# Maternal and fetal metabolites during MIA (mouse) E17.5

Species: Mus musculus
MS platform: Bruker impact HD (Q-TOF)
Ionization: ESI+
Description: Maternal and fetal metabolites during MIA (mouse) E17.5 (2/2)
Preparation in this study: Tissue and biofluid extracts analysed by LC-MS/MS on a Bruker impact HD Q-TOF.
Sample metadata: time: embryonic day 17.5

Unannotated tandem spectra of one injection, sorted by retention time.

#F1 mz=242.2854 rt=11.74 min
    242.2867[100%]
    142.1591[9%]
    226.1129[8%]
    141.1678[8%]
    139.0873[7%]
    138.9114[7%]
    90.9785[6%]
    82.9469[5%]
    136.9128[5%]

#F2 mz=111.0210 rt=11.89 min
    97.0098[100%]
    106.0155[97%]
    100.0135[88%]
    88.0057[82%]
    98.0078[29%]
    107.0115[29%]
    109.0231[25%]
    88.1002[17%]

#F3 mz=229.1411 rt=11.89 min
    229.1405[100%]
    148.0811[14%]
    186.9798[13%]
    81.8946[12%]
    175.1421[12%]
    167.0604[8%]
    181.9724[8%]
    188.9744[8%]
    129.9707[7%]
    162.0508[7%]
    198.1009[7%]
    211.1053[6%]
    201.9993[6%]
    165.9619[5%]

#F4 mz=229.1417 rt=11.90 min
    229.1409[100%]
    211.1272[20%]
    163.9652[13%]
    148.0902[13%]
    119.9792[11%]
    123.1197[10%]
    145.9572[9%]
    189.1154[7%]
    141.9833[6%]
    129.9691[5%]
    213.0834[5%]
    190.1011[5%]
    188.9808[4%]
    90.9764[3%]

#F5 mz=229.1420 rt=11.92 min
    229.1420[100%]
    181.9805[10%]
    163.9708[8%]
    211.1218[7%]
    184.8897[7%]
    214.1219[7%]
    145.9535[6%]
    161.0197[6%]
    200.9760[5%]

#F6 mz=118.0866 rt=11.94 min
    118.0861[100%]
    93.9605[8%]

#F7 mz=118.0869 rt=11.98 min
    118.0864[100%]
    117.9612[14%]
    116.9703[13%]
    117.0700[8%]
    117.0226[6%]
    117.9806[4%]

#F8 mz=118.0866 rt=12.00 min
    118.0882[100%]
    102.9588[10%]
    104.9388[5%]

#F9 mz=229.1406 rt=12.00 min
    229.1426[100%]
    123.9792[15%]
    187.0869[12%]
    119.9386[11%]
    121.9726[11%]
    189.1229[11%]
    119.9746[10%]
    114.9536[9%]
    163.9627[9%]
    164.9637[9%]

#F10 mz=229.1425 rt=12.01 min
    229.1411[100%]
    82.9447[7%]
    131.0887[7%]
    189.1154[6%]
    200.9744[6%]
    115.9640[5%]
    150.0701[5%]
    205.0161[4%]
    186.9766[4%]
    190.1144[4%]
    130.0833[3%]
    187.9930[3%]
    204.9238[3%]

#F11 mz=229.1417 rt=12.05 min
    229.1408[100%]
    148.0879[16%]
    163.9604[15%]
    204.9951[11%]
    160.0377[9%]
    177.9594[8%]
    186.9929[8%]
    120.9669[8%]
    171.0886[8%]
    149.0810[6%]
    151.1480[6%]
    150.0610[5%]

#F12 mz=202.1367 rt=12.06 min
    120.0576[100%]
    202.1370[39%]
    128.1474[21%]
    98.0724[16%]
    142.0633[14%]
    82.9452[12%]
    184.0795[11%]
    138.0918[9%]
    139.9772[8%]
    162.0648[8%]
    159.1119[6%]
    122.1287[5%]

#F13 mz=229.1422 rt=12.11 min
    118.9760[100%]
    143.9862[73%]
    107.9634[69%]
    163.9581[69%]
    150.1030[58%]
    145.9556[48%]
    186.9865[44%]
    211.1272[25%]

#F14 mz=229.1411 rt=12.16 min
    229.1442[100%]
    186.9762[14%]
    184.8953[13%]
    163.9609[10%]
    211.1250[8%]
    95.0849[7%]
    190.9006[6%]
    119.9768[6%]
    181.9731[6%]
    121.9745[6%]
    149.0804[4%]

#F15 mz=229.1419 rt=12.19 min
    229.1417[100%]
    186.9813[9%]
    193.1045[9%]
    211.1267[9%]
    148.0902[8%]
    187.9844[7%]
    137.1239[7%]
    147.0959[6%]
    184.8891[6%]
    119.9735[6%]
    169.1387[6%]
    118.9657[5%]
    211.1640[5%]
    109.0761[5%]
    146.1006[5%]
    150.0676[5%]
    159.9546[5%]
    162.9934[4%]
    145.9433[4%]
    205.9923[4%]
    147.9543[3%]

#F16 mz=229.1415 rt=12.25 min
    229.1418[100%]
    174.1687[9%]
    175.0978[7%]
    131.0635[6%]
    211.1322[6%]
    163.9650[6%]
    83.0590[6%]
    187.0695[6%]
    80.9458[5%]
    187.9840[5%]
    184.8600[5%]
    90.9735[5%]
    145.9572[5%]
    148.0908[4%]
    131.1040[3%]

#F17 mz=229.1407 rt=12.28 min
    229.1398[100%]
    163.9630[25%]
    189.1149[12%]
    149.1318[12%]
    186.9804[11%]
    184.8877[9%]
    124.0861[7%]
    153.1447[7%]
    188.8985[6%]
    187.0805[6%]
    190.9030[4%]

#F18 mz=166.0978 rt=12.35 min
    166.0952[100%]
    124.0858[24%]
    120.0794[12%]
    149.0952[8%]
    150.1118[7%]
    148.0900[7%]
    80.9465[6%]
    110.0781[6%]
    107.9665[5%]

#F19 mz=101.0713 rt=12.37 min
    101.0713[100%]
    100.0751[13%]
    100.5103[7%]
    100.1191[5%]

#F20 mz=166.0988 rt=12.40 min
    166.0988[100%]
    124.0898[44%]
    149.0819[25%]
    148.0917[17%]
    85.0489[14%]
    125.0873[8%]
    89.0044[6%]

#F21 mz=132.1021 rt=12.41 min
    132.1038[100%]
    86.0974[27%]
    121.9659[17%]
    109.0223[8%]
    111.0232[7%]

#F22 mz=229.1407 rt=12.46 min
    229.1410[100%]
    148.0863[12%]
    186.9827[8%]
    133.9830[6%]
    170.0246[6%]
    143.0009[5%]
    212.0887[5%]
    107.0571[4%]
    158.0695[4%]
    211.0248[3%]
    184.8912[3%]
    163.9661[3%]
    145.9552[3%]
    172.1458[3%]
    162.9929[2%]

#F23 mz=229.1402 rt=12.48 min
    229.1400[100%]
    118.9646[14%]
    188.9142[12%]
    153.0459[11%]
    162.9925[11%]
    155.1084[10%]
    145.9528[9%]
    204.9896[9%]
    95.9457[6%]
    186.9763[6%]
    130.0878[5%]

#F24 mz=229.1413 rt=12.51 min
    229.1404[100%]
    148.0909[18%]
    181.0512[16%]
    130.0887[15%]
    85.0677[14%]
    147.0773[11%]
    163.9601[11%]
    184.8874[11%]
    173.0675[10%]
    116.9548[9%]
    168.0358[8%]
    213.1151[8%]
    163.9476[8%]
    135.0448[7%]
    149.0735[6%]
    189.1124[5%]

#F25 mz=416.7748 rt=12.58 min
    80.9498[100%]
    119.0855[22%]
    135.0084[21%]
    116.0562[19%]
    153.0015[17%]
    246.9632[16%]
    209.9179[13%]
    83.0839[12%]
    252.0922[12%]
    298.9847[12%]
    148.0401[12%]
    288.9484[12%]
    162.9959[11%]
    300.1632[10%]
    165.9324[9%]
    181.0879[9%]
    217.0951[9%]
    289.1541[9%]
    375.2042[9%]
    415.2109[9%]
    236.9297[9%]
    413.7508[9%]
    414.1366[9%]
    129.9830[8%]
    251.1631[8%]
    172.1111[7%]
    259.0064[7%]
    414.1759[7%]

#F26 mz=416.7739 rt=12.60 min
    80.9474[100%]
    190.9025[67%]
    190.0487[15%]
    82.9445[13%]
    132.9910[12%]
    248.8589[11%]
    301.1092[11%]
    161.0253[11%]
    107.9683[10%]
    414.1781[9%]
    133.0882[9%]
    292.0447[9%]
    359.9620[9%]
    414.2711[8%]
    119.0875[8%]
    205.1981[8%]
    209.9110[8%]
    350.9785[8%]
    415.0009[8%]
    198.8619[7%]
    370.2224[7%]
    376.9925[7%]
    392.9989[7%]
    229.0636[7%]
    284.8129[7%]
    415.2244[7%]
    298.0795[6%]
    370.8246[6%]

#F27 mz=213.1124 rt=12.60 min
    130.0865[100%]
    213.1116[53%]
    167.0856[11%]
    185.1102[10%]
    170.1940[10%]
    172.0837[10%]
    96.0836[9%]
    129.0498[9%]
    131.0831[8%]
    108.0793[7%]
    84.0822[7%]
    123.1174[7%]
    95.0892[6%]
    129.0644[6%]
    153.0282[6%]
    194.1525[6%]
    154.0866[6%]

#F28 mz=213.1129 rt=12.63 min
    213.1108[100%]
    130.0835[30%]
    131.0893[10%]
    197.1047[10%]
    146.0856[8%]
    133.9248[4%]

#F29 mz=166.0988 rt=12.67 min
    166.0996[100%]
    124.0876[60%]
    124.0623[12%]
    151.0027[12%]
    118.0031[10%]
    149.0860[9%]
    115.9634[8%]
    125.0802[7%]
    153.9647[7%]

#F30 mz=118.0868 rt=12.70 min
    118.0873[100%]
    118.1242[13%]
    117.0700[10%]
    116.9707[5%]

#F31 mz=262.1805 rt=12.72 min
    262.1828[100%]
    135.0046[15%]
    164.0702[6%]
    120.0528[5%]
    146.0225[5%]
    232.2652[5%]
    94.0646[4%]
    170.9964[4%]
    237.9773[3%]
    149.0637[3%]
    220.1387[3%]

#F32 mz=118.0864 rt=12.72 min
    118.0874[100%]
    94.9396[12%]

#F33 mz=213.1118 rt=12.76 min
    213.1118[100%]
    130.0878[80%]
    97.0997[13%]
    153.1709[10%]
    135.1161[9%]
    83.0848[9%]
    145.0750[8%]
    172.0855[8%]
    138.0997[7%]
    170.1962[5%]

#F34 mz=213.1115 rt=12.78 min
    130.0880[100%]
    213.1134[100%]
    170.1839[13%]
    129.0925[11%]
    131.0911[9%]
    131.0599[9%]
    156.1013[9%]
    188.9706[9%]
    197.1096[8%]
    177.0448[6%]
    152.1084[6%]
    83.0792[4%]

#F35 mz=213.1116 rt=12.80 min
    130.0854[100%]
    213.1116[63%]
    172.9537[8%]
    211.0979[8%]
    151.0718[7%]
    131.0911[7%]
    136.0632[7%]
    175.0249[6%]
    170.1887[6%]
    172.9163[4%]

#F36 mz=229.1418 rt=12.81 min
    229.1418[100%]
    186.9774[12%]
    82.9432[9%]
    184.8908[7%]
    163.9654[5%]
    117.9604[5%]
    142.9936[5%]
    143.9609[5%]
    212.1257[5%]
    147.9520[5%]
    165.9685[4%]
    222.9933[4%]
    188.9757[3%]
    129.9666[3%]
    172.0751[3%]
    187.1217[3%]

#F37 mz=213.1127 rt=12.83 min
    213.1124[100%]
    130.0861[71%]
    195.1308[24%]
    131.0901[12%]
    170.1925[11%]
    108.0803[8%]
    181.0964[8%]
    157.0686[3%]

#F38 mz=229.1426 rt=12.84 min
    229.1427[100%]
    119.9751[8%]
    182.0965[7%]
    189.1281[7%]
    188.9726[7%]
    167.0678[7%]
    130.0854[6%]
    189.1094[6%]
    117.9730[6%]
    140.9021[6%]
    160.0915[6%]
    212.1346[5%]
    145.9583[5%]
    173.0964[5%]
    148.0847[5%]
    159.9664[5%]
    186.2214[5%]
    124.0826[4%]
    186.9831[4%]
    211.1165[4%]
    187.9899[4%]

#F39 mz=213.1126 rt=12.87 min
    213.1142[100%]
    130.0862[78%]
    136.0898[12%]
    160.0059[7%]
    127.0312[6%]

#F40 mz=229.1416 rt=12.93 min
    229.1408[100%]
    163.0034[8%]
    129.9756[8%]
    131.0603[7%]
    148.0881[6%]
    116.9690[6%]
    154.0543[5%]
    119.9756[5%]
    163.9686[3%]
    184.8714[3%]

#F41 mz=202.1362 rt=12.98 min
    120.0584[100%]
    202.1354[54%]
    135.9911[16%]
    121.0591[14%]
    162.8934[14%]
    142.1574[13%]
    122.0591[12%]
    177.9551[12%]
    147.0430[11%]
    159.9689[10%]
    81.0710[9%]
    115.9766[9%]
    179.9757[6%]

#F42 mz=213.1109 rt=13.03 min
    130.0884[100%]
    213.1110[50%]
    175.1091[11%]
    153.1662[10%]
    131.9258[10%]
    174.0504[10%]
    121.9727[9%]
    131.0963[9%]
    170.1883[7%]
    97.1008[5%]
    133.9269[5%]
    173.9367[5%]
    176.1927[4%]

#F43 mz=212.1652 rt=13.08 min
    212.1674[100%]
    130.0868[67%]
    139.0328[12%]
    97.1054[9%]
    150.0746[9%]
    131.0885[8%]
    118.0568[7%]
    146.0843[6%]
    170.1908[6%]
    153.1674[6%]
    169.0631[6%]
    195.1275[4%]

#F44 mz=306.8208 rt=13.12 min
    80.9476[100%]
    138.9075[51%]
    305.1594[28%]
    140.9045[19%]
    166.1378[15%]
    207.0865[14%]
    248.9008[13%]
    264.9595[13%]
    236.9662[12%]
    140.9780[11%]
    305.1349[10%]
    305.2915[8%]
    300.9078[8%]
    250.9152[7%]

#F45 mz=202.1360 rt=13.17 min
    202.1389[100%]
    120.0576[69%]
    161.9725[21%]
    82.9451[20%]
    122.0541[16%]
    141.0653[14%]
    134.0180[11%]
    135.0089[11%]
    95.0860[9%]
    135.9856[8%]
    162.9144[5%]
    195.9877[4%]

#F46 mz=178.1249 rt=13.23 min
    178.1223[100%]
    119.0493[49%]
    110.0274[12%]
    122.0996[12%]
    91.0533[12%]
    153.9299[9%]
    155.9346[6%]
    137.0945[6%]

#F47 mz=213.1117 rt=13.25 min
    130.0881[100%]
    213.1134[78%]
    170.1914[18%]
    154.1248[14%]
    153.1669[12%]
    97.0978[10%]
    129.0493[9%]
    131.0846[9%]
    211.1221[7%]

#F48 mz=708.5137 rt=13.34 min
    708.5094[100%]
    663.4587[77%]
    495.2649[75%]
    607.3960[65%]
    551.3325[42%]
    439.2012[30%]
    608.3997[26%]
    664.4562[26%]
    552.3274[24%]
    383.1414[20%]
    496.2727[17%]
    665.4677[14%]
    251.0469[13%]
    706.4673[9%]
    327.0805[7%]
    705.8057[7%]
    610.3237[6%]
    663.3675[6%]
    705.4850[6%]
    135.0017[6%]
    609.3979[5%]
    208.8966[5%]
    701.4895[5%]
    77.9700[5%]
    608.3221[5%]
    384.1495[4%]
    412.8721[4%]
    542.9576[4%]

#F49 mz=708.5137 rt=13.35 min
    708.5137[100%]
    663.4581[56%]
    551.3316[49%]
    495.2686[44%]
    607.3912[43%]
    664.4647[31%]
    439.2002[20%]
    383.1380[17%]
    496.2754[14%]
    608.3920[13%]
    552.3192[11%]
    609.4062[9%]
    705.4810[7%]
    497.2811[6%]
    184.0756[6%]
    384.1430[6%]
    579.9822[5%]
    344.2266[5%]
    171.0457[5%]
    313.1466[5%]
    589.5515[5%]
    687.4826[5%]
    173.1438[5%]
    649.7636[5%]
    705.9343[5%]
    91.0828[5%]
    112.9617[5%]
    279.1674[5%]

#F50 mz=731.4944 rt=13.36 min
    686.4426[100%]
    687.4434[87%]
    184.0766[41%]
    688.4489[28%]
    731.4841[21%]
    727.9835[17%]
    727.4822[14%]
    728.4858[14%]
    439.1995[8%]
    729.3955[8%]
    351.1877[6%]
    394.9210[6%]
    603.9626[6%]
    313.1504[6%]
    692.0837[6%]
    203.1267[6%]
    688.8548[6%]
    729.9826[6%]
    327.0801[5%]
    563.9453[5%]
    150.1270[5%]
    206.8942[5%]
    209.0815[5%]
    217.0461[5%]
    303.0118[5%]
    637.0029[5%]
    686.6787[5%]
    613.4828[5%]

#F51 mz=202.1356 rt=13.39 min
    202.1368[100%]
    120.0588[87%]
    82.9472[18%]
    122.0549[13%]
    135.0036[11%]
    131.9998[10%]
    156.9997[10%]
    161.9673[9%]
    115.9799[8%]
    135.9888[8%]
    161.1204[8%]
